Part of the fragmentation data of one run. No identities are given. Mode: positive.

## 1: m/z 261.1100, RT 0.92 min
85.969 26
99.044 29
102.054 40
120.087 24
127.112 23
132.108 20
143.105 26
152.113 16
167.104 21
182.117 20
183.089 21
196.072 29
201.117 18
207.100 19
207.132 21
210.155 28
214.130 31
227.162 24
235.110 18
237.000 31
241.066 21
241.996 27
242.142 19
243.030 20
243.188 23
243.235 23
244.862 20
261.112 100

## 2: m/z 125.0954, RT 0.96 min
78.996 32
84.960 20
94.034 36
97.009 16
107.085 57
108.088 38
119.919 29
125.096 100

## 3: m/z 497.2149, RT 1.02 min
137.064 4
153.057 6
185.083 13
197.044 5
197.075 5
201.046 5
222.071 6
225.111 5
227.095 4
228.077 7
253.142 5
299.134 5
307.158 5
311.111 4
312.044 5
313.102 6
317.136 5
318.128 7
323.143 6
337.050 6
337.105 100
337.813 4
338.107 27
338.190 7
339.005 5
347.138 5
365.135 15
366.138 9

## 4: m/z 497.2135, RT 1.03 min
107.070 4
133.056 5
157.087 4
185.082 5
204.931 6
210.083 4
217.010 5
227.095 11
259.270 7
260.250 5
293.143 4
299.108 4
308.323 6
311.102 5
318.127 5
319.220 5
326.234 5
337.105 100
338.106 26
338.160 5
339.103 4
339.917 5
363.019 5
365.136 25
365.208 5
376.126 4
382.047 5
425.112 6

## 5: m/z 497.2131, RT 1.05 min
118.085 7
149.061 6
153.050 8
163.081 6
185.084 17
187.113 6
190.050 8
193.085 6
194.055 6
197.077 6
203.083 6
222.085 6
226.076 6
228.110 6
274.186 7
290.769 6
295.076 6
321.163 6
337.104 100
338.107 27
339.024 6
339.109 8
356.069 6
365.138 25
366.145 8
369.120 6
402.136 7
451.047 6

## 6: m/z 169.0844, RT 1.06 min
93.033 34
95.053 17
95.086 30
97.066 31
99.014 42
107.086 40
110.065 27
112.074 28
113.061 31
123.078 38
124.080 31
125.060 43
125.098 22
127.047 22
139.040 28
141.061 24
141.088 57
146.038 47
151.073 42
151.096 32
151.953 25
152.081 36
169.084 100

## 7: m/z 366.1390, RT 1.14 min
123.068 21
132.104 20
143.034 24
146.064 24
154.063 16
167.067 20
173.053 24
181.081 20
183.101 42
184.107 19
186.091 20
192.837 25
199.098 23
205.091 25
207.077 22
209.076 25
221.071 17
233.079 100
241.057 19
243.099 21
265.083 24
266.087 30
268.134 23
271.098 18
306.149 17
333.128 38
364.168 17
366.142 61

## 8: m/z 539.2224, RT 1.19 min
160.986 18
163.063 11
163.144 17
185.080 14
187.024 12
207.126 15
225.111 74
226.147 11
250.990 12
253.111 12
267.123 23
277.041 12
283.149 17
297.012 11
309.057 12
337.104 100
337.153 16
338.109 35
338.157 12
338.212 12
339.103 16
340.321 11
349.271 14
365.134 20
424.257 11
451.059 12
479.009 14
532.038 16

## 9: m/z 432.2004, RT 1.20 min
111.014 36
118.089 29
151.062 27
163.010 27
170.092 29
188.069 22
198.969 23
203.055 37
221.076 34
221.118 33
223.008 33
223.097 31
225.109 33
228.963 25
229.008 31
233.078 100
234.090 21
235.085 24
261.105 27
275.013 24
296.142 28
298.140 24
305.082 30
333.142 22
359.231 21
389.140 27
415.054 37
430.214 23

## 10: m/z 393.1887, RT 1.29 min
139.033 10
149.016 14
151.070 12
153.053 12
154.058 13
163.149 11
164.093 12
181.080 13
182.976 10
183.098 22
184.069 13
184.099 10
188.063 12
200.148 10
202.113 12
203.021 10
206.029 12
207.031 10
209.081 13
214.068 12
225.099 11
227.042 13
233.077 100
233.142 13
234.081 27
261.107 24
337.104 12
377.336 20

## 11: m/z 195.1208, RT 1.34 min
82.987 61
89.063 76
91.072 56
101.062 66
104.059 62
117.093 46
126.152 42
133.037 72
135.097 87
136.074 70
151.038 63
170.977 57
176.010 96
177.082 54
179.066 78
181.008 19
195.118 100

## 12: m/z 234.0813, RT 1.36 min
97.064 50
99.044 34
109.095 53
139.112 44
143.994 63
151.109 17
154.147 67
157.988 44
161.099 56
169.867 49
173.027 41
179.074 45
181.096 39
183.065 40
190.841 47
197.114 42
200.097 34
205.023 62
207.026 46
215.082 38
217.078 44
234.084 100

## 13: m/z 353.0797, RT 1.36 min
101.058 20
134.057 22
163.068 17
165.126 27
180.172 31
183.099 100
192.950 39
195.062 26
197.011 33
197.161 18
211.098 24
211.957 35
221.050 32
223.100 31
242.990 24
249.060 25
259.046 22
260.103 25
271.114 21
295.045 17
302.062 22
307.127 34
318.160 22
326.766 17
327.082 35
334.050 38
335.093 23
337.189 18

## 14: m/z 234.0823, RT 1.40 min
74.971 34
97.083 21
105.929 3
131.050 3
133.977 31
139.084 15
141.096 32
145.067 29
150.053 22
155.066 15
158.091 21
159.921 23
175.004 20
177.159 26
188.086 30
190.130 24
199.094 28
201.052 35
215.179 21
217.111 16
217.140 22
234.083 100

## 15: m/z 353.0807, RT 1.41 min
114.088 57
119.085 46
139.977 26
147.114 28
149.093 32
164.080 41
166.085 33
183.100 78
195.065 100
196.044 31
205.000 37
209.122 41
210.049 37
222.074 43
226.010 32
236.169 30
269.131 39
290.190 44
295.972 24
313.054 38
321.095 36
327.960 30
331.143 26
351.042 35
351.087 41
351.143 33
351.215 39
353.078 50

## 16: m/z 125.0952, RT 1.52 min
81.072 37
97.065 34
97.103 25
107.085 76
108.086 39
125.095 100

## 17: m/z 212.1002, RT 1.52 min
86.105 6
91.928 5
98.860 8
99.040 5
101.072 5
105.013 6
105.035 31
106.036 11
111.057 5
120.052 5
126.165 6
140.070 6
149.017 5
149.059 100
150.064 14
151.060 12
153.053 6
155.978 6
163.040 5
167.072 6
167.124 6
177.055 5
177.095 5
193.121 5
195.068 6
195.101 6
195.125 12
212.099 5

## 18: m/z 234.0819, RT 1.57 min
97.103 34
99.083 32
105.033 27
110.972 20
116.052 21
127.042 25
153.091 20
157.886 19
161.046 27
171.105 24
183.102 20
189.041 20
189.087 22
191.137 9
195.943 21
197.117 17
199.096 40
199.167 19
207.071 18
211.052 27
213.912 18
215.030 27
217.072 7
217.101 18
225.251 24
231.863 12
234.082 100

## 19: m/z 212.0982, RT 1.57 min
86.922 5
99.043 6
105.032 61
106.040 6
108.057 5
120.089 6
124.051 4
126.982 5
143.998 5
149.060 100
150.064 14
151.043 7
151.075 6
153.058 12
153.087 5
164.044 8
165.095 4
166.049 5
167.067 6
168.143 4
177.111 4
194.070 4
194.943 4
195.032 4
195.059 5
195.128 4

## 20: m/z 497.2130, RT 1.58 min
156.102 7
166.069 8
167.067 7
183.105 8
185.052 7
185.085 7
186.122 7
195.073 8
210.084 9
222.079 8
225.123 7
228.031 8
241.112 8
246.086 9
261.104 9
281.104 8
297.135 8
337.105 100
337.165 10
338.109 20
339.107 14
344.355 7
345.064 7
361.105 7
373.156 8
379.147 9
379.193 9
415.203 9

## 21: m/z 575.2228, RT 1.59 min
101.927 10
105.037 11
149.058 11
191.030 10
225.108 8
229.157 9
232.168 8
233.079 21
260.186 10
261.107 21
261.152 8
262.107 16
263.112 8
269.072 12
279.069 8
290.765 8
292.157 9
295.202 8
323.078 8
333.185 10
337.103 89
338.109 20
363.186 9
365.138 100
366.139 24
367.102 8
369.113 9
537.222 9

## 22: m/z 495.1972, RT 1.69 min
97.030 7
115.046 8
133.046 6
167.075 9
185.079 26
186.078 6
186.190 7
194.056 11
218.110 8
225.090 10
227.094 6
228.091 6
229.776 7
253.109 7
256.152 7
281.104 9
283.115 7
284.155 6
289.009 7
289.073 7
311.356 7
334.042 7
337.106 100
338.108 27
339.016 6
347.136 9
383.089 6
493.166 8

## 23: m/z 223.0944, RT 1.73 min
87.930 9
107.086 14
113.061 10
115.108 13
125.031 11
125.094 12
139.075 8
141.959 10
147.102 6
150.011 13
151.111 16
163.111 11
164.072 14
165.090 15
167.106 12
176.097 18
180.113 10
182.077 14
187.141 9
205.125 11
207.060 10
207.101 12
207.141 27
209.010 8
211.055 11
221.079 16
221.165 8
223.096 100

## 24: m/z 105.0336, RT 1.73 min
95.051 58
105.033 100

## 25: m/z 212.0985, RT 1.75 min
79.966 4
91.053 5
91.876 5
99.045 5
100.047 6
105.034 42
106.040 5
107.049 4
108.055 4
112.101 5
125.987 4
135.077 4
139.108 4
149.060 100
150.062 24
151.070 9
153.095 6
158.063 5
163.038 6
166.098 5
170.123 4
172.045 6
175.156 5
179.032 5
195.099 14
195.120 10
196.074 5
200.069 4

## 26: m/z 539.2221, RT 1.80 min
130.051 6
149.059 12
168.102 8
176.966 6
181.053 7
182.082 5
195.062 7
216.917 5
218.022 5
223.094 14
225.109 26
234.951 5
241.023 6
257.022 5
264.155 7
282.166 5
283.119 6
303.145 6
313.042 6
321.149 5
327.136 8
328.122 6
337.106 100
338.105 28
365.133 18
366.136 6
368.124 6
383.087 9

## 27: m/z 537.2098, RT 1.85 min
115.110 4
149.054 4
180.084 4
184.105 4
185.074 4
190.171 5
194.142 4
207.106 4
225.110 20
226.106 4
253.104 5
271.078 5
274.144 4
280.090 4
297.041 5
311.143 5
311.195 4
321.113 5
325.201 4
337.105 100
337.149 6
338.107 20
339.108 11
353.030 5
365.136 12
389.140 5
424.031 4
454.180 4

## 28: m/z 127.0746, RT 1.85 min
86.057 93
97.062 20
99.000 48
99.084 92
127.078 100

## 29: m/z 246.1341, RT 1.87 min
83.025 50
95.049 98
113.078 54
121.062 47
123.039 43
132.030 49
135.077 53
137.066 56
151.076 44
153.091 43
158.073 52
166.082 51
167.101 51
171.063 48
173.066 48
177.090 63
181.051 57
182.117 53
188.069 78
188.089 49
195.079 46
200.129 43
210.083 43
211.130 100
219.036 43
227.095 50
229.119 53
243.079 44

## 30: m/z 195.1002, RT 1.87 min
76.918 6
93.063 49
94.061 60
105.072 60
105.946 34
113.057 28
135.040 33
135.070 54
135.118 60
136.074 61
150.053 57
151.072 80
152.068 62
163.060 56
166.000 57
176.065 31
176.118 43
177.111 39
178.096 41
179.071 46
195.097 100

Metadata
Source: Homo sapiens
Instrument: maXis
Preparation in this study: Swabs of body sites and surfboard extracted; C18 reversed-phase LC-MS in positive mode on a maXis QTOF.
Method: C18 reversed phase, positive mode, maXis
Material: skin swab: Nose
Project: Surferbiome Ireland
